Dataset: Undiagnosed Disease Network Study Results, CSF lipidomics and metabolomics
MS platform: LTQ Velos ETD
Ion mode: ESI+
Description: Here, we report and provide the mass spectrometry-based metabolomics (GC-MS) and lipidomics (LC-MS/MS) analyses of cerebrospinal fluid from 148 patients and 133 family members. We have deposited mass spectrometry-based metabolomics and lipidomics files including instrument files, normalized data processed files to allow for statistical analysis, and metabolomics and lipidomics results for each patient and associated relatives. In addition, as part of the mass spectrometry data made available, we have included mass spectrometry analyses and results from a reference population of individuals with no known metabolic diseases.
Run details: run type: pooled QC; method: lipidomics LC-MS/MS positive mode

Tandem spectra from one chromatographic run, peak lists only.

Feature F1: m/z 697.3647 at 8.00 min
Tall:
637.343
Medium:
625.959 638.306 659.385 689.012
Short:
660.337 679.631

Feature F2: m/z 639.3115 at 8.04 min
Tall:
583.250
Medium:
394.090 395.092 526.185 527.187 582.248 639.313
Short:
337.024 338.028 339.028 393.088 471.125

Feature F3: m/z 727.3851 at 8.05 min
Tall:
613.270 669.333 727.385
Medium:
369.184
Short:
557.204

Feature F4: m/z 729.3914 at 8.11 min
Tall:
370.187 614.273 615.275 670.336 671.339
Medium:
369.182 371.192 525.157 557.216 558.206 613.268 669.336
Short:
139.165 288.352 292.197 456.235 538.413 641.484 672.879

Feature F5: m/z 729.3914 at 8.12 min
Tall:
670.339
Medium:
669.340 671.318

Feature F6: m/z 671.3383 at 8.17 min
Tall:
369.184 370.187 371.189 558.211 559.214 614.274 615.277 671.339
Medium:
181.026 182.030 245.095 283.110 284.113 313.121 314.124 315.126 557.208 613.271
Short:
183.031 189.032 227.048 246.098 285.115 340.176 354.190 383.199 384.201 502.148

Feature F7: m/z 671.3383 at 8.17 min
Tall:
614.361 615.224
Medium:
370.215 558.257 613.529
Short:
369.214 371.201 559.233

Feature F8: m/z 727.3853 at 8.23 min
Tall:
613.268 669.333 727.386
Medium:
369.184
Short:
112.098 123.166 138.936 141.089 151.826 158.194 209.763 222.778 225.103 286.305 305.936 322.258 490.250 610.459

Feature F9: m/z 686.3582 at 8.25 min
Tall:
669.310
Medium:
468.152 668.282
Short:
473.261 477.381 569.412 571.421 628.349

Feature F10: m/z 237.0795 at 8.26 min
Tall:
219.160
Medium:
104.064 109.130 177.186 179.125 191.133 195.025
Short:
105.083 138.099 149.130 153.111 163.150 201.239 205.090 208.982

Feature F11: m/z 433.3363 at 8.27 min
Tall:
163.117 205.106 206.112 223.139
Medium:
162.111 191.112 204.099 372.310 373.316
Short:
133.084 134.091 136.106 163.095 164.101 173.079 190.106 192.096 414.320 415.330

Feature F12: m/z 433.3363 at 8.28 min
Tall:
223.142 401.280
Medium:
205.127 206.112 373.294 400.306 414.330 415.307
Short:
163.150 372.295

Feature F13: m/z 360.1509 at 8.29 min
Tall:
116.053 133.032
Medium:
150.059 312.258
Short:
111.127 119.017 248.781 267.025

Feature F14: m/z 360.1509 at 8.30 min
Tall:
133.046 150.022 311.053 328.242 343.142
Medium:
109.087 115.986 287.215 312.269 324.141 325.246 342.355
Short:
99.030 169.167 228.984 237.105 246.281 255.247 272.097 284.093 296.260 297.227 301.067 304.322 315.275 316.225 341.368 345.095

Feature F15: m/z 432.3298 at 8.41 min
Tall:
166.106 222.131 400.316 414.445
Medium:
120.081 133.074 205.074 372.286 386.470 399.302 413.702 415.247
Short:
204.188

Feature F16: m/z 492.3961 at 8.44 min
Tall:
432.343 433.156 447.467 473.487 474.485 475.361
Medium:
167.155 331.280 392.900 404.652 407.156 411.243 415.377 419.286 429.284 431.380 434.176 435.231 439.253 445.300 446.428 449.180 450.221 456.313 457.302 463.709 482.855 484.408

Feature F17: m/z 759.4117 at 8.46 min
Tall:
401.209 701.358
Medium:
241.063 245.094 283.264 284.267 371.199
Short:
184.074 301.157 645.292

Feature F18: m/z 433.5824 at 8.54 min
Tall:
133.083 133.108
Short:
205.106 206.112 223.139

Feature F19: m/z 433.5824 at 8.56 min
Tall:
133.098
Medium:
223.136 386.718 401.321 414.680
Short:
134.163 373.264

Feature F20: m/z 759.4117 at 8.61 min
Tall:
701.406 741.536
Medium:
283.240 700.482 742.584
Short:
284.259 675.291 698.713 699.512

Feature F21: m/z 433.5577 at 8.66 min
Tall:
133.083
Short:
114.066

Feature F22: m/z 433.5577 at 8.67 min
Tall:
133.030
Medium:
415.372
Short:
91.043 114.101 223.144 401.296

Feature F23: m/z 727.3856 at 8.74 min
Tall:
669.348 709.326
Medium:
215.184 383.341 385.146 427.331 429.224 467.297 509.287 541.447 569.425 597.352 613.437 625.232 642.150 648.186 666.494 667.377 668.371 671.303 681.732 683.102 684.215 691.327 695.580 701.730 710.400 718.963

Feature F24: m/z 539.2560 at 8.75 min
Tall:
159.058 231.009 483.170
Medium:
175.010 253.094
Short:
131.063 287.071

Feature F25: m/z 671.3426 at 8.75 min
Tall:
369.184 370.187 371.189 558.211 559.214 614.274 615.276 671.339
Medium:
181.026 182.030 189.032 197.058 245.094 283.110 283.264 284.114 313.121 314.124 315.127 363.173 419.236 557.208 575.351 613.269
Short:
227.048 246.097 384.202 502.149

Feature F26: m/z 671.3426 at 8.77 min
Tall:
614.335 615.203
Medium:
370.195 558.244 593.359 613.440 653.413
Short:
369.206 559.242 575.379 639.315

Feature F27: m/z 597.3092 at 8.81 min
Tall:
123.043 178.044 184.072 294.126 327.310 328.257 331.131 343.110 353.146 354.000 387.200 432.240

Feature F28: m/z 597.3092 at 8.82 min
Tall:
579.385 597.312
Medium:
219.147 387.251 464.993 537.058 538.240 539.189 553.282 561.235 564.500 565.541 567.194 578.440 580.337
Short:
283.264 293.085 295.208 503.163 507.486 511.255 512.175 521.321 534.832 562.344 571.407 588.147 590.569

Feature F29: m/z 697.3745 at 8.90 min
Tall:
637.435 639.391 655.152 679.448 680.538
Medium:
309.341 377.055 441.064 481.217 547.149 567.320 571.478 577.242 609.345 612.442 613.188 615.450 621.541 623.172 636.456 638.495 641.350 652.903 661.112 662.631 667.495 669.887 688.262

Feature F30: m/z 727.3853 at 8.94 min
Tall:
667.424 669.385 709.402
Medium:
377.310 471.209 537.362 573.403 631.468 632.746 639.359 641.892 642.818 645.215 651.584 653.263 654.317 664.396 665.415 666.704 668.430 683.069 683.886 691.401 692.498 694.976 708.677 710.545 718.642

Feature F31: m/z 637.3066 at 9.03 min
Tall:
525.180 581.243
Medium:
337.025 393.087 637.303
Short:
353.188 469.118

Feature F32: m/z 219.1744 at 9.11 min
Tall:
201.198 203.149
Medium:
159.039 161.139 173.106 175.122 178.082 191.231
Short:
83.093 105.110 107.087 121.122 133.124 145.126 172.051 175.967 202.189

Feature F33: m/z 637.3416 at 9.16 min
Tall:
353.189 581.286 637.344
Medium:
165.032 241.063 297.126 525.159 525.225
Short:
229.099 239.084 393.088

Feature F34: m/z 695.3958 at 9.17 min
Tall:
637.343 695.395
Medium:
353.188 581.280

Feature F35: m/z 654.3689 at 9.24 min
Tall:
637.452
Medium:
569.234 598.395 636.578
Short:
283.238 436.298 570.139 594.319 595.127 596.463 597.592 610.331 618.335 619.283 622.467

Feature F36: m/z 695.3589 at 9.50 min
Tall:
184.073
Medium:
185.078 199.128 215.125 228.820 331.049 480.291 576.403 613.361 632.221

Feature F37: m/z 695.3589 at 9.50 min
Tall:
184.097 635.343 637.357 677.059
Medium:
323.232 365.180 419.878 451.322 481.332 491.228 521.255 536.551 560.345 575.452 591.446 604.194 606.990 609.661 610.380 621.383 639.371 649.516 651.319 657.139 659.360 662.677 665.501 677.675

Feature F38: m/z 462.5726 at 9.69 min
Tall:
143.102 145.067
Medium:
429.662
Short:
146.048 162.112

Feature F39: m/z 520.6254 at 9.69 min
Tall:
145.072 309.279
Medium:
143.082 162.098
Short:
105.120 110.032 125.930 192.056 209.208 215.024 223.927 268.700 339.756 431.382

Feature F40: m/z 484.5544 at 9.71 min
Tall:
467.327

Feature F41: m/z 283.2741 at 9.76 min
Tall:
240.269 283.277
Medium:
97.101
Short:
95.085 111.117 248.246 266.248

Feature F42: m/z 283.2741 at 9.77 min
Tall:
240.268 266.231
Medium:
265.224
Short:
247.247 248.249

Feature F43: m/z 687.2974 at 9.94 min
Tall:
387.149 575.173 631.236
Medium:
198.993 331.086 519.111 687.299
Short:
239.047

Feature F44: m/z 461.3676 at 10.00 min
Tall:
163.117 205.106 206.112 223.139
Medium:
162.111 191.112 204.099 400.341 401.347
Short:
133.084 134.091 136.106 163.095 164.101 173.079 190.106 192.096 442.353 443.362

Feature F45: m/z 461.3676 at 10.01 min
Tall:
223.105 429.306
Medium:
205.109 206.096 400.349 401.330 428.394 442.362 443.344
Short:
163.113 204.126 430.003

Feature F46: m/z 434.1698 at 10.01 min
Tall:
385.124
Medium:
237.047 416.485 417.111

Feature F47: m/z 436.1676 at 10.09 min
Tall:
387.086 418.969
Medium:
237.073 239.030 386.227
Short:
170.083 238.111 376.314 385.158 404.390

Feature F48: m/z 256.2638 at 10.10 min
Tall:
256.260
Medium:
203.224 221.136 238.202 239.161
Short:
88.045 102.100 123.125 125.157 169.146 179.180 196.155 197.042 210.058 215.004

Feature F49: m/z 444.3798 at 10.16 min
Tall:
409.227 426.275 427.264
Medium:
257.260 297.188 301.283 311.299 316.894 325.331 340.981 355.302 357.185 358.980 360.145 383.894 384.806 385.946 387.126 400.224 403.278 414.498
Short:
114.105 259.228 287.147 303.109 331.088 375.428 401.224

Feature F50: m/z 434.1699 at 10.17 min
Tall:
385.075 416.982
Medium:
237.091
Short:
415.442

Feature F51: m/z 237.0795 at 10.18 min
Tall:
219.242
Medium:
109.139 123.083 152.172 177.057 179.122 191.121 193.193 195.192 201.174 209.237 220.153
Short:
97.137 111.133 125.090 149.193 151.170 163.082 171.132 175.013 180.195 181.139 192.190 196.108
